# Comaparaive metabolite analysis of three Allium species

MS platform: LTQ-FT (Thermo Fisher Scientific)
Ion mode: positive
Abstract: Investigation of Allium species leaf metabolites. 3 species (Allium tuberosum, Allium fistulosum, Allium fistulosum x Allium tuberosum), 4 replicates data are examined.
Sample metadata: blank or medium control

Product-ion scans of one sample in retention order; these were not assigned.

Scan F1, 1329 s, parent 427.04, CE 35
411.01/10000
412.02/1591
278.06/919
395.00/495
426.88/474
409.08/331
354.18/270

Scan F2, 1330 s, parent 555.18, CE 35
371.99/10000
371.00/5630
508.83/4473
537.01/4077
542.67/3767
540.07/3320
539.19/2617
513.99/2463
511.34/2395
467.36/2124
519.18/2042
535.94/2037
538.01/1801
490.14/1787
548.57/1727
493.68/1699
525.08/1698
355.80/1675
532.01/1508
438.71/1338
526.66/1278
531.33/1150
520.03/1140
481.76/1136
543.29/1113
474.62/1096
421.05/1030
522.95/1005

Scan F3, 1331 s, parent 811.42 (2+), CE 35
736.61/10000
680.05/5078
788.14/2030
1164.52/1719
737.56/1420
722.64/1306
680.99/1119
801.70/913
666.52/884
665.78/807
793.18/783
1065.47/767
1165.59/669
1222.54/510
994.38/496
1221.55/490
789.02/486
1066.51/459
793.97/435
728.37/405
1166.62/356
538.38/285
723.61/266
995.46/244
456.30/236
308.19/223

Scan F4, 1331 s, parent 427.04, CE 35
410.96/10000
411.98/1815
278.09/630
408.60/539
380.89/388
382.74/380
395.15/364
426.99/314
366.28/269
396.19/261
412.96/231
338.04/202

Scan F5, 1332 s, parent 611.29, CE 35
449.25/10000
398.28/9185
448.22/4309
397.36/4268
578.30/3171
399.26/1912
450.21/1831
195.11/1459
366.26/1388
437.14/1337
579.36/1311
369.18/1296
236.22/876
196.13/712
436.24/592
365.20/569
368.23/566
593.32/562
367.30/526
237.12/444
577.69/381
592.32/323
435.31/323
438.17/293
370.23/275
414.28/207
174.17/207

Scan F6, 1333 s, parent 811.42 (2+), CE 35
736.62/10000
680.53/2734
679.86/2622
788.15/1748
1164.56/1522
737.66/1493
666.07/1235
1165.51/1089
793.61/745
723.13/716
1065.46/675
801.78/551
722.37/545
1221.56/508
788.97/491
1222.65/432
727.77/396
1166.57/369
994.46/314
681.40/297
308.22/294
1066.55/240
1067.46/221
728.50/213
995.60/203

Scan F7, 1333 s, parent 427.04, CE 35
410.97/10000
411.98/2194
278.07/1268
383.14/534
395.09/457
426.99/314
398.79/305
396.24/298
408.41/251
310.96/232
381.34/231
409.12/217
341.06/208
382.40/204

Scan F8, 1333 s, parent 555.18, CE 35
372.14/10000
371.25/6777
519.73/4377
536.57/3721
537.28/3635
528.83/2783
538.05/2581
508.74/2529
511.10/2494
540.12/2478
370.43/2268
542.54/2137
525.21/1812
356.03/1639
355.10/1600
539.18/1545
407.04/1328
461.86/1260
467.79/1230
535.96/1227
457.96/1157
523.85/1083
468.99/1003
512.01/991
405.29/979
448.20/976
530.83/972
457.18/953

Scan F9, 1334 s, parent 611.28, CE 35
398.26/10000
449.25/8730
397.23/4385
448.20/4077
578.20/2917
450.22/2151
399.28/1692
437.18/1642
195.19/1459
366.33/992
369.23/969
579.28/963
196.14/761
436.19/745
365.31/681
236.20/536
368.23/447
592.36/395
593.33/385
367.29/359
237.22/356
435.17/298
337.35/251
174.17/249
438.28/227
336.18/225

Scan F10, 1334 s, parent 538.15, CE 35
519.82/10000
522.01/2346
445.94/1790
469.99/971
493.63/959
523.83/948
491.94/856
520.61/767
494.65/754
530.09/745
281.19/696
392.25/641
268.45/587
509.53/585
523.04/578
452.99/555
510.34/553
283.11/545
195.10/543
280.18/525
228.44/493
504.87/477
370.17/456
502.11/442
471.71/433
525.65/426
492.82/372
407.34/362

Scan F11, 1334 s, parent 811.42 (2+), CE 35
736.58/10000
680.65/2712
679.85/2676
788.06/1710
737.59/1652
1164.58/1525
722.64/1334
666.00/1234
1165.56/912
801.65/822
1065.50/698
727.62/604
1221.67/599
1066.48/511
788.97/508
793.45/505
1166.59/395
1222.68/379
994.42/331
723.41/310
308.11/282
728.55/257
780.46/211
456.17/211
802.53/208
995.53/207

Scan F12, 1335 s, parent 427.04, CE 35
410.96/10000
412.03/1556
278.05/939
394.91/629
380.88/453
409.45/354
408.68/305
